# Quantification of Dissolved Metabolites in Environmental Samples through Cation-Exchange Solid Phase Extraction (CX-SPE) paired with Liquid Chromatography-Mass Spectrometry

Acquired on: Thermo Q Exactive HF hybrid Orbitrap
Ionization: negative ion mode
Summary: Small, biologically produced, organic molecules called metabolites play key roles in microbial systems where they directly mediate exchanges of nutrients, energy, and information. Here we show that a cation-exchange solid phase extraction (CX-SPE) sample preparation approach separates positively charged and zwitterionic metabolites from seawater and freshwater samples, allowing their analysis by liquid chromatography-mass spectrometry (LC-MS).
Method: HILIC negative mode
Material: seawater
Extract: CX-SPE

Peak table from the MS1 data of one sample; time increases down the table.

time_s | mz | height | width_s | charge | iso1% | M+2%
232 | 152.035 | 1.1e5 | 6 | - | - | -
232 | 98.035 | 1.0e5 | 10 | - | - | -
232 | 164.046 | 9.6e4 | 6 | - | - | -
232 | 152.046 | 9.6e4 | 33 | - | - | -
232 | 94.040 | 8.4e4 | 8 | - | - | -
232 | 94.004 | 8.0e4 | 6 | - | - | -
232 | 137.046 | 7.9e4 | 7 | - | - | -
232 | 151.062 | 7.7e4 | 15 | - | - | -
232 | 140.046 | 7.4e4 | 6 | - | - | -
232 | 322.040 | 7.3e4 | 6 | - | - | -
232 | 218.105 | 7.3e4 | 6 | - | - | -
232 | 138.030 | 6.9e4 | 13 | - | - | -
232 | 150.030 | 6.9e4 | 65 | - | - | -
232 | 237.090 | 6.8e4 | 17 | - | - | -
232 | 179.057 | 6.8e4 | 5 | - | - | -
232 | 93.045 | 6.4e4 | 17 | - | - | -
232 | 230.105 | 6.2e4 | 17 | - | - | -
232 | 211.074 | 6.2e4 | 62 | - | - | -
232 | 115.050 | 6.1e4 | 15 | - | - | -
232 | 258.922 | 6.1e4 | 54 | - | - | -
232 | 191.057 | 5.9e4 | 18 | - | - | -
232 | 149.083 | 5.8e4 | 30 | - | - | -
232 | 125.071 | 4.8e4 | 12 | - | - | -
232 | 252.100 | 4.1e4 | 11 | - | - | -
233 | 125.035 | 1.4e5 | 7 | - | - | -
233 | 164.035 | 1.2e5 | 8 | - | - | -
233 | 84.044 | 8.1e4 | 8 | - | - | -
233 | 156.056 | 7.8e4 | 20 | - | - | -
233 | 135.030 | 7.5e4 | 5 | - | - | -
233 | 160.515 | 6.4e4 | 12 | - | - | -
233 | 176.094 | 4.0e4 | 13 | - | - | -
234 | 85.040 | 8.3e4 | 29 | - | - | -
234 | 100.003 | 5.7e4 | 23 | - | - | -
234 | 226.010 | 4.8e4 | 66 | - | - | -
235 | 182.009 | 1.9e5 | 13 | 1 | 20 | -
235 | 113.023 | 6.6e4 | 15 | - | - | -
235 | 110.975 | 6.4e4 | 7 | - | - | -
236 | 216.994 | 4.2e4 | 33 | - | - | -
238 | 227.174 | 5.2e4 | 9 | - | - | -
238 | 225.077 | 4.5e4 | 48 | - | - | -
238 | 110.957 | 4.3e4 | 7 | - | - | -
239 | 123.067 | 2.0e5 | 12 | - | - | -
239 | 248.054 | 1.1e5 | 69 | - | - | -
239 | 148.062 | 1.0e5 | 17 | - | - | -
239 | 182.510 | 9.8e4 | 15 | - | - | -
239 | 187.073 | 6.5e4 | 15 | - | - | -
239 | 255.100 | 5.0e4 | 10 | - | - | -
239 | 379.139 | 4.9e4 | 22 | - | - | -
239 | 176.057 | 4.9e4 | 15 | - | - | -
239 | 178.062 | 4.9e4 | 14 | - | - | -
239 | 146.046 | 4.7e4 | 17 | - | - | -
239 | 265.158 | 4.0e4 | 60 | - | - | -
239 | 61.002 | 1.2e5 | 7 | - | - | -
239 | 194.906 | 9.1e4 | 61 | - | - | -
239 | 116.029 | 7.6e4 | 5 | - | - | -
239 | 151.039 | 5.7e4 | 37 | - | - | -
239 | 420.171 | 4.3e4 | 63 | - | - | -
240 | 209.999 | 3.0e5 | 56 | - | - | -
240 | 162.023 | 1.1e5 | 24 | - | - | -
240 | 171.831 | 4.3e4 | 29 | - | - | -
241 | 108.019 | 1.9e5 | 8 | - | - | -
241 | 260.130 | 6.3e4 | 33 | - | - | -
241 | 223.074 | 5.0e4 | 23 | - | - | -
241 | 326.188 | 4.4e4 | 14 | - | - | -
242 | 87.008 | 2.7e5 | 428 | - | - | -
242 | 212.132 | 7.0e4 | 57 | - | - | -
242 | 61.027 | 5.9e4 | 9 | - | - | -
242 | 261.114 | 4.6e4 | 10 | - | - | -
242 | 155.001 | 4.0e4 | 11 | - | - | -
243 | 61.017 | 1.1e5 | 17 | - | - | -
244 | 167.053 | 1.4e5 | 23 | - | - | -
244 | 227.168 | 5.3e4 | 24 | - | - | -
245 | 210.501 | 8.9e4 | 41 | - | - | -
246 | 210.932 | 8.7e4 | 86 | - | - | -
246 | 194.046 | 7.1e4 | 21 | - | - | -
247 | 61.027 | 6.3e4 | 14 | - | - | -
248 | 109.941 | 4.5e4 | 26 | - | - | -
248 | 109.028 | 4.1e4 | 24 | - | - | -
249 | 61.002 | 1.6e5 | 4 | - | - | -
250 | 243.008 | 7.2e4 | 16 | - | - | -
250 | 256.029 | 7.1e4 | 21 | - | - | -
250 | 88.003 | 3.9e4 | 12 | - | - | -
252 | 122.035 | 2.5e5 | 12 | - | - | -
252 | 197.083 | 4.3e4 | 26 | - | - | -
253 | 242.013 | 1.8e5 | 15 | - | - | -
253 | 192.030 | 1.2e5 | 19 | - | - | -
253 | 205.050 | 4.0e4 | 27 | - | - | -
254 | 167.053 | 1.3e5 | 10 | - | - | -
255 | 210.019 | 1.6e5 | 13 | - | - | -
255 | 146.024 | 1.3e5 | 25 | - | - | -
255 | 203.489 | 6.8e4 | 14 | - | - | -
256 | 175.018 | 9.2e4 | 16 | - | - | -
257 | 166.014 | 4.4e4 | 21 | - | - | -
258 | 200.002 | 2.9e5 | 12 | - | - | -
258 | 212.016 | 6.8e4 | 32 | - | - | -
258 | 379.139 | 4.8e4 | 22 | - | - | -
258 | 421.170 | 4.5e4 | 30 | - | - | -
258 | 215.999 | 4.0e4 | 39 | - | - | -
258 | 79.956 | 2.2e5 | 44 | - | - | -
258 | 181.991 | 4.2e4 | 20 | - | - | -
258 | 227.057 | 4.1e4 | 32 | - | - | -
259 | 61.027 | 7.2e4 | 23 | - | - | -
259 | 164.002 | 4.9e4 | 23 | - | - | -
260 | 155.946 | 5.4e4 | 62 | - | - | -
260 | 108.995 | 5.3e4 | 17 | - | - | -
260 | 210.501 | 4.6e4 | 12 | - | - | -
260 | 139.937 | 4.5e4 | 49 | - | - | -
261 | 108.019 | 1.7e5 | 15 | - | - | -
261 | 67.029 | 1.6e5 | 18 | - | - | -
261 | 84.044 | 7.1e4 | 18 | - | - | -
261 | 166.957 | 6.4e4 | 20 | - | - | -
261 | 94.004 | 5.2e4 | 19 | - | - | -
261 | 151.051 | 5.0e4 | 21 | - | - | -
261 | 176.057 | 4.7e4 | 18 | - | - | -
261 | 178.062 | 4.6e4 | 20 | - | - | -
261 | 208.002 | 4.4e4 | 26 | - | - | -
261 | 94.962 | 4.3e4 | 51 | - | - | -
261 | 125.071 | 3.9e4 | 20 | - | - | -
262 | 155.942 | 4.3e4 | 9 | - | - | -
263 | 137.035 | 2.2e5 | 21 | - | - | -
263 | 215.010 | 4.4e4 | 36 | - | - | -
263 | 288.910 | 4.2e4 | 29 | - | - | -
264 | 61.996 | 2.5e5 | 5 | - | - | -
264 | 139.998 | 1.5e5 | 9 | - | - | -
264 | 122.967 | 1.3e5 | 24 | - | - | -
264 | 378.146 | 6.4e4 | 35 | - | - | -
264 | 227.162 | 5.6e4 | 23 | - | - | -
265 | 122.035 | 2.7e5 | 7 | - | - | -
265 | 90.009 | 2.6e5 | 11 | - | - | -
265 | 66.009 | 2.5e5 | 16 | - | - | -
265 | 61.002 | 2.4e5 | 7 | - | - | -
265 | 173.083 | 2.1e5 | 16 | - | - | -
265 | 116.024 | 2.1e5 | 19 | - | - | -
265 | 93.008 | 2.1e5 | 14 | - | - | -
265 | 189.078 | 1.9e5 | 17 | - | - | -
265 | 89.013 | 1.5e5 | 13 | - | - | -
265 | 167.053 | 1.3e5 | 18 | - | - | -
265 | 133.040 | 1.2e5 | 12 | - | - | -
265 | 135.056 | 1.2e5 | 38 | - | - | -
265 | 158.072 | 9.0e4 | 13 | - | - | -
265 | 165.078 | 8.7e4 | 36 | - | - | -
265 | 135.030 | 7.6e4 | 10 | - | - | -
265 | 188.057 | 7.1e4 | 17 | - | - | -
265 | 237.090 | 5.9e4 | 22 | - | - | -
265 | 188.986 | 5.4e4 | 15 | - | - | -
265 | 191.057 | 5.0e4 | 26 | - | - | -
265 | 158.035 | 4.8e4 | 13 | - | - | -
265 | 215.105 | 4.6e4 | 9 | - | - | -
265 | 93.045 | 4.6e4 | 16 | - | - | -
265 | 197.083 | 4.5e4 | 12 | - | - | -
265 | 82.960 | 4.4e4 | 20 | - | - | -
265 | 252.101 | 4.3e4 | 10 | - | - | -
265 | 136.942 | 4.1e4 | 23 | - | - | -
265 | 214.109 | 4.1e4 | 7 | - | - | -
265 | 96.044 | 3.9e4 | 29 | - | - | -
266 | 269.104 | 5.1e4 | 37 | - | - | -
266 | 241.084 | 4.3e4 | 15 | - | - | -
266 | 256.065 | 4.3e4 | 18 | - | - | -
267 | 193.494 | 8.2e4 | 9 | - | - | -
268 | 76.987 | 9.2e4 | 8 | - | - | -
268 | 163.014 | 3.9e4 | 10 | - | - | -
268 | 149.060 | 3.9e4 | 18 | - | - | -
270 | 223.018 | 7.4e4 | 15 | - | - | -
270 | 205.007 | 4.5e4 | 20 | - | - | -
271 | 157.012 | 5.5e4 | 35 | - | - | -
271 | 134.046 | 4.1e4 | 20 | - | - | -
272 | 227.105 | 6.8e4 | 43 | - | - | -
272 | 201.089 | 6.5e4 | 5 | - | - | -
272 | 140.985 | 5.2e4 | 94 | - | - | -
272 | 88.003 | 3.9e4 | 29 | - | - | -
273 | 226.018 | 5.0e4 | 12 | - | - | -
273 | 94.997 | 4.6e4 | 69 | - | - | -
273 | 257.240 | 4.4e4 | 24 | - | - | -
274 | 194.940 | 6.0e4 | 15 | - | - | -
274 | 170.082 | 4.9e4 | 48 | - | - | -
275 | 173.957 | 1.1e5 | 58 | - | - | -
275 | 210.041 | 4.6e4 | 19 | - | - | -
275 | 239.093 | 4.1e4 | 14 | - | - | -
275 | 208.934 | 2.1e5 | 93 | - | - | -
275 | 286.913 | 1.0e5 | 38 | - | - | -
275 | 288.059 | 6.1e4 | 72 | - | - | -
275 | 109.029 | 4.6e4 | 13 | - | - | -
276 | 61.002 | 2.1e5 | 5 | - | - | -
276 | 100.960 | 5.7e4 | 20 | - | - | -
276 | 198.954 | 4.5e4 | 73 | - | - | -
276 | 170.101 | 3.9e4 | 17 | - | - | -
277 | 122.035 | 2.6e5 | 7 | - | - | -
277 | 74.024 | 1.2e5 | 42 | - | - | -
277 | 223.074 | 4.3e4 | 5 | - | - | -
277 | 149.054 | 4.1e4 | 11 | - | - | -
278 | 116.024 | 2.0e5 | 8 | - | - | -
278 | 161.046 | 1.2e5 | 13 | - | - | -
278 | 133.040 | 1.0e5 | 18 | - | - | -
278 | 203.093 | 9.6e4 | 15 | - | - | -
278 | 156.056 | 9.0e4 | 16 | - | - | -
278 | 237.089 | 8.3e4 | 3 | - | - | -
278 | 229.084 | 6.4e4 | 16 | - | - | -
278 | 189.089 | 5.7e4 | 4 | - | - | -
278 | 241.085 | 5.7e4 | 20 | - | - | -
278 | 149.083 | 5.6e4 | 6 | - | - | -
279 | 212.018 | 6.4e4 | 14 | - | - | -
279 | 208.028 | 4.2e4 | 8 | - | - | -
279 | 88.987 | 4.1e4 | 8 | - | - | -
280 | 61.027 | 7.4e4 | 25 | - | - | -
280 | 211.276 | 7.0e4 | 11 | - | - | -
280 | 212.878 | 6.9e4 | 20 | - | - | -
281 | 265.896 | 1.5e5 | 11 | - | - | -
281 | 232.925 | 1.0e5 | 91 | - | - | -
281 | 326.188 | 4.2e4 | 21 | - | - | -
281 | 215.068 | 3.9e4 | 12 | - | - | -
282 | 261.097 | 9.8e4 | 27 | - | - | -
282 | 188.990 | 9.4e4 | 14 | - | - | -
282 | 94.963 | 4.3e4 | 17 | - | - | -
282 | 154.050 | 4.1e4 | 23 | - | - | -
283 | 193.073 | 4.3e4 | 32 | - | - | -
284 | 196.025 | 4.6e4 | 20 | - | - | -
285 | 160.051 | 1.4e5 | 9 | - | - | -
285 | 190.073 | 1.4e5 | 17 | - | - | -
285 | 178.062 | 5.8e4 | 15 | - | - | -
285 | 129.045 | 4.6e4 | 7 | - | - | -
285 | 235.098 | 4.3e4 | 29 | - | - | -
285 | 379.138 | 4.0e4 | 14 | - | - | -
285 | 170.082 | 4.0e4 | 8 | - | - | -
286 | 116.928 | 1.8e5 | 13 | - | - | -
286 | 224.093 | 7.4e4 | 87 | - | - | -
286 | 227.156 | 5.2e4 | 18 | - | - | -
287 | 188.094 | 9.9e4 | 15 | - | - | -
287 | 229.993 | 9.1e4 | 26 | - | - | -
287 | 191.093 | 8.5e4 | 9 | - | - | -
287 | 176.082 | 7.8e4 | 30 | - | - | -
287 | 122.024 | 7.8e4 | 49 | - | - | -
287 | 174.954 | 7.5e4 | 44 | - | - | -
287 | 243.100 | 7.2e4 | 8 | - | - | -
287 | 151.062 | 7.1e4 | 9 | - | - | -
287 | 201.089 | 6.4e4 | 14 | - | - | -
287 | 230.105 | 5.8e4 | 7 | - | - | -
287 | 312.012 | 5.5e4 | 14 | - | - | -
287 | 123.019 | 5.2e4 | 26 | - | - | -
287 | 151.051 | 4.7e4 | 15 | - | - | -
287 | 154.061 | 4.1e4 | 20 | - | - | -
287 | 108.044 | 4.0e4 | 14 | - | - | -
287 | 215.094 | 3.9e4 | 8 | - | - | -
288 | 150.067 | 3.0e5 | 17 | - | - | -
288 | 122.035 | 2.8e5 | 11 | - | - | -
288 | 175.062 | 2.4e5 | 17 | - | - | -
288 | 123.067 | 2.4e5 | 8 | - | - | -
288 | 144.056 | 2.3e5 | 18 | - | - | -
288 | 108.056 | 2.2e5 | 18 | - | - | -
288 | 177.078 | 2.2e5 | 17 | - | - | -
288 | 162.067 | 2.1e5 | 16 | - | - | -
288 | 135.067 | 2.0e5 | 17 | - | - | -
288 | 172.062 | 1.9e5 | 16 | - | - | -
288 | 162.078 | 1.8e5 | 17 | - | - | -
288 | 198.078 | 1.8e5 | 17 | - | - | -
288 | 121.040 | 1.7e5 | 15 | - | - | -
288 | 167.053 | 1.4e5 | 65 | - | - | -
288 | 119.061 | 1.4e5 | 17 | - | - | -
288 | 161.083 | 1.4e5 | 39 | - | - | -
288 | 185.083 | 1.3e5 | 39 | - | - | -
288 | 225.089 | 1.3e5 | 9 | - | - | -
288 | 202.073 | 1.3e5 | 9 | - | - | -
288 | 174.078 | 1.3e5 | 18 | - | - | -
288 | 183.067 | 1.1e5 | 8 | - | - | -
288 | 210.078 | 1.1e5 | 8 | - | - | -
288 | 216.089 | 1.1e5 | 16 | - | - | -
288 | 204.089 | 9.5e4 | 16 | - | - | -
288 | 239.105 | 9.2e4 | 8 | - | - | -
288 | 146.035 | 9.0e4 | 10 | - | - | -
288 | 212.132 | 7.8e4 | 44 | - | - | -
288 | 94.040 | 7.7e4 | 13 | - | - | -
288 | 146.046 | 7.6e4 | 8 | - | - | -
288 | 227.105 | 6.7e4 | 14 | - | - | -
288 | 255.100 | 6.2e4 | 7 | - | - | -
288 | 199.062 | 6.0e4 | 35 | - | - | -
288 | 176.094 | 5.9e4 | 28 | - | - | -
288 | 248.080 | 5.6e4 | 8 | - | - | -
288 | 93.045 | 5.4e4 | 15 | - | - | -
288 | 189.089 | 4.8e4 | 6 | - | - | -
288 | 178.073 | 4.8e4 | 17 | - | - | -
288 | 150.030 | 4.7e4 | 40 | - | - | -
288 | 252.100 | 4.7e4 | 11 | - | - | -
288 | 239.113 | 4.5e4 | 118 | - | - | -
288 | 134.972 | 4.1e4 | 32 | - | - | -
288 | 219.992 | 3.9e4 | 10 | - | - | -
289 | 285.271 | 4.0e4 | 16 | - | - | -
290 | 95.984 | 3.9e4 | 10 | - | - | -
290 | 115.029 | 7.0e4 | 16 | - | - | -
290 | 134.059 | 6.8e4 | 19 | - | - | -
290 | 129.030 | 4.2e4 | 19 | - | - | -
290 | 74.961 | 3.9e4 | 18 | - | - | -
291 | 156.988 | 9.1e4 | 17 | - | - | -
291 | 229.018 | 6.3e4 | 17 | - | - | -
294 | 313.932 | 1.5e5 | 7 | - | - | -
294 | 227.151 | 6.0e4 | 14 | - | - | -
294 | 250.145 | 5.8e4 | 20 | - | - | -
294 | 228.034 | 5.7e4 | 12 | - | - | -
294 | 269.042 | 5.2e4 | 19 | - | - | -
294 | 226.801 | 4.9e4 | 12 | - | - | -
295 | 157.011 | 4.3e4 | 19 | - | - | -
296 | 66.009 | 2.8e5 | 6 | - | - | -
296 | 93.008 | 2.2e5 | 14 | - | - | -
296 | 123.067 | 1.8e5 | 7 | - | - | -
296 | 108.019 | 1.8e5 | 7 | - | - | -
296 | 134.072 | 1.8e5 | 6 | - | - | -
296 | 89.013 | 1.7e5 | 7 | - | - | -
296 | 121.040 | 1.5e5 | 7 | - | - | -
296 | 160.062 | 1.2e5 | 6 | - | - | -
296 | 148.062 | 1.2e5 | 15 | - | - | -
296 | 104.024 | 1.1e5 | 6 | - | - | -
296 | 199.074 | 9.4e4 | 34 | - | - | -
296 | 79.029 | 8.5e4 | 14 | - | - | -
296 | 120.019 | 8.0e4 | 16 | - | - | -
296 | 84.019 | 7.9e4 | 24 | - | - | -
296 | 211.074 | 7.3e4 | 5 | - | - | -
296 | 117.020 | 6.9e4 | 22 | - | - | -
296 | 243.100 | 6.4e4 | 4 | - | - | -
296 | 178.054 | 6.1e4 | 25 | - | - | -
296 | 241.218 | 5.1e4 | 63 | - | - | -
296 | 132.020 | 4.3e4 | 15 | - | - | -
297 | 169.053 | 4.5e4 | 8 | - | - | -
297 | 134.046 | 4.2e4 | 21 | - | - | -
298 | 69.008 | 9.1e4 | 19 | - | - | -
299 | 318.738 | 1.3e5 | 10 | - | - | -
299 | 113.035 | 9.3e4 | 27 | - | - | -
299 | 473.283 | 8.3e4 | 30 | - | - | -
299 | 215.838 | 6.8e4 | 11 | - | - | -
299 | 444.200 | 6.3e4 | 29 | - | - | -
300 | 316.739 | 2.7e5 | 10 | - | - | -
300 | 94.962 | 4.5e4 | 18 | - | - | -
301 | 221.875 | 5.0e4 | 6 | - | - | -
301 | 62.023 | 4.2e4 | 5 | - | - | -
302 | 224.803 | 7.6e4 | 18 | - | - | -
302 | 212.002 | 6.3e4 | 10 | - | - | -
302 | 251.823 | 6.1e4 | 6 | - | - | -
302 | 172.121 | 4.4e4 | 23 | - | - | -
304 | 61.017 | 9.2e4 | 22 | - | - | -
305 | 161.913 | 1.6e5 | 14 | - | - | -
305 | 212.018 | 7.0e4 | 47 | - | - | -
305 | 196.025 | 6.8e4 | 10 | - | - | -
306 | 227.146 | 1.1e5 | 15 | - | - | -
306 | 101.980 | 9.1e4 | 10 | - | - | -
306 | 605.214 | 7.2e4 | 13 | - | - | -
306 | 221.155 | 6.1e4 | 22 | - | - | -
306 | 134.046 | 5.3e4 | 6 | - | - | -
307 | 147.067 | 3.1e5 | 9 | - | - | -
307 | 175.062 | 2.2e5 | 6 | - | - | -
307 | 162.078 | 1.7e5 | 7 | - | - | -
307 | 200.094 | 1.3e5 | 6 | - | - | -
307 | 202.073 | 1.3e5 | 6 | - | - | -
307 | 200.173 | 6.5e4 | 15 | - | - | -
308 | 61.861 | 1.8e5 | 8 | - | - | -
308 | 157.086 | 5.0e4 | 34 | - | - | -
309 | 186.905 | 1.5e5 | 12 | - | - | -
309 | 394.126 | 6.0e4 | 9 | - | - | -
309 | 158.126 | 5.7e4 | 29 | - | - | -
309 | 293.753 | 4.4e4 | 6 | - | - | -
310 | 251.032 | 1.8e5 | 22 | - | - | -
310 | 112.998 | 1.0e5 | 19 | - | - | -
310 | 61.036 | 7.7e4 | 46 | - | - | -
310 | 101.023 | 7.1e4 | 33 | - | - | -
311 | 250.892 | 2.8e5 | 7 | - | - | -
311 | 515.175 | 2.3e5 | 8 | - | - | -
311 | 304.086 | 1.9e5 | 9 | - | - | -
311 | 358.054 | 1.1e5 | 11 | - | - | -
312 | 183.037 | 2.3e5 | 11 | - | - | -
312 | 227.141 | 1.2e5 | 9 | - | - | -
312 | 231.944 | 8.2e4 | 14 | - | - | -
312 | 88.003 | 8.2e4 | 7 | - | - | -
312 | 221.875 | 7.8e4 | 5 | - | - | -
312 | 134.894 | 7.5e4 | 23 | - | - | -
312 | 61.027 | 6.6e4 | 34 | - | - | -
313 | 215.997 | 3.0e5 | 22 | - | - | -
313 | 61.951 | 9.7e4 | 14 | - | - | -
313 | 293.761 | 5.6e4 | 15 | - | - | -
314 | 107.024 | 2.6e5 | 9 | - | - | -
314 | 144.056 | 2.6e5 | 11 | - | - | -
314 | 116.024 | 2.3e5 | 5 | - | - | -
314 | 162.067 | 2.2e5 | 6 | - | - | -
314 | 198.078 | 2.2e5 | 12 | - | - | -
314 | 108.019 | 2.1e5 | 8 | - | - | -
314 | 149.046 | 1.9e5 | 11 | - | - | -
314 | 225.090 | 1.1e5 | 13 | - | - | -
314 | 155.035 | 8.7e4 | 8 | - | - | -
314 | 157.012 | 5.7e4 | 16 | - | - | -
315 | 251.997 | 2.1e5 | 16 | - | - | -
315 | 141.000 | 1.6e5 | 28 | - | - | -
315 | 313.931 | 1.2e5 | 12 | - | - | -
316 | 288.059 | 7.0e4 | 32 | - | - | -
316 | 391.181 | 6.5e4 | 10 | - | - | -
316 | 164.071 | 6.2e4 | 16 | - | - | -
316 | 165.041 | 4.4e4 | 29 | - | - | -
316 | 152.046 | 4.9e4 | 8 | - | - | -
316 | 112.014 | 4.7e4 | 7 | - | - | -
316 | 123.019 | 4.1e4 | 8 | - | - | -
317 | 111.055 | 2.8e5 | 8 | - | - | -
317 | 95.024 | 2.5e5 | 11 | - | - | -
317 | 66.009 | 2.4e5 | 11 | - | - | -
317 | 123.067 | 2.3e5 | 4 | - | - | -
317 | 146.072 | 2.2e5 | 19 | - | - | -
317 | 108.056 | 2.1e5 | 11 | - | - | -
